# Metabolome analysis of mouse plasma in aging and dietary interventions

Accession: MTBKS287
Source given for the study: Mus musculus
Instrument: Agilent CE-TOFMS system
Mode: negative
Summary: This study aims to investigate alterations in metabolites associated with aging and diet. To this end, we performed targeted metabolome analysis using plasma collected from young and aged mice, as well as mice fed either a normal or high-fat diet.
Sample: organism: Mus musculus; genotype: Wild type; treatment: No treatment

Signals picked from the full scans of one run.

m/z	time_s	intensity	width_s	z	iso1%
91.004	6	6.9e3	440	-	-
59.913	8	7.8e3	6	-	-
121.547	8	1.7e3	7	-	-
118.615	8	1.5e3	5	-	-
61.746	8	1.5e3	3	-	-
121.252	8	2.1e3	4	-	-
120.638	9	3.2e3	5	-	-
118.818	9	1.6e3	14	-	-
60.958	10	2.5e3	5	-	-
60.184	10	6.4e3	5	-	-
120.734	11	2.9e3	6	-	-
118.337	12	2.0e3	8	-	-
119.847	12	7.6e3	5	-	-
92.604	12	1.6e3	5	-	-
121.291	13	2.3e3	11	-	-
61.249	13	2.2e3	5	-	-
89.025	13	1.4e3	17	-	-
120.242	14	5.7e3	5	-	-
72.993	14	1.7e3	27	-	-
60.256	14	5.7e3	5	-	-
121.329	14	1.9e3	7	-	-
61.491	15	1.7e3	7	-	-
60.763	16	3.0e3	9	-	-
61.162	16	2.3e3	13	-	-
61.262	16	2.3e3	5	-	-
61.773	16	1.5e3	9	-	-
120.223	17	6.0e3	5	-	-
194.989	17	2.7e3	11	-	-
73.028	17	1.4e3	11	-	-
120.721	18	3.1e3	3	-	-
92.537	18	1.8e3	5	-	-
61.527	19	1.7e3	6	-	-
120.894	20	2.6e3	5	-	-
106.021	20	2.2e3	5	-	-
123.993	20	2.6e3	5	-	-
119.745	22	9.7e3	5	-	-
92.133	22	1.0e4	4	-	-
60.121	22	8.5e3	5	-	-
119.885	22	7.4e3	4	-	-
194.984	23	2.8e3	25	-	-
60.885	23	2.6e3	4	-	-
91.036	23	1.9e3	6	-	-
60.699	24	3.2e3	7	-	-
92.380	24	2.6e3	7	-	-
61.226	24	2.1e3	9	-	-
119.936	24	6.5e3	5	-	-
122.036	24	3.1e3	17	-	-
120.485	25	4.0e3	4	-	-
106.025	25	2.6e3	41	-	-
120.173	26	7.0e3	31	-	-
120.523	26	3.7e3	7	-	-
61.354	26	1.9e3	6	-	-
59.950	26	7.1e3	8	-	-
60.157	27	6.9e3	5	-	-
58.687	27	4.2e3	17	-	-
344.977	28	1.4e3	73	-	-
124.036	28	3.7e3	14	-	-
61.536	29	1.6e3	5	-	-
121.573	29	1.5e3	7	-	-
58.891	30	3.9e3	7	-	-
62.117	30	1.4e3	9	-	-
118.362	30	2.0e3	3	-	-
58.762	31	4.1e3	9	-	-
60.736	31	3.0e3	5	-	-
60.808	32	2.8e3	4	-	-
121.445	32	1.7e3	5	-	-
92.133	33	9.9e3	7	-	-
60.166	33	6.7e3	22	-	-
118.457	33	1.9e3	6	-	-
60.121	34	8.6e3	9	-	-
121.240	34	2.1e3	4	-	-
62.094	34	1.4e3	6	-	-
60.473	34	3.9e3	4	-	-
60.894	34	2.6e3	6	-	-
118.597	34	1.8e3	8	-	-
120.274	35	5.4e3	5	-	-
94.991	35	1.6e3	19	-	-
123.989	36	2.5e3	3	-	-
121.823	36	1.4e3	7	-	-
119.968	36	6.5e3	5	-	-
60.383	36	4.5e3	5	-	-
60.826	36	2.7e3	9	-	-
120.984	36	2.3e3	5	-	-
59.832	38	9.3e3	7	-	-
118.894	38	1.5e3	5	-	-
61.847	38	1.5e3	10	-	-
58.465	38	1.6e3	5	-	-
60.740	39	3.1e3	6	-	-
96.974	39	1.4e3	67	-	-
58.820	40	4.2e3	5	-	-
121.278	40	2.2e3	7	-	-
118.927	40	1.9e3	6	-	-
92.196	40	4.5e3	3	-	-
122.036	40	2.7e3	8	-	-
118.850	40	1.6e3	7	-	-
92.313	41	3.2e3	7	-	-
61.536	41	1.7e3	5	-	-
62.066	41	1.4e3	5	-	-
60.184	42	6.7e3	28	-	-
120.606	42	3.5e3	5	-	-
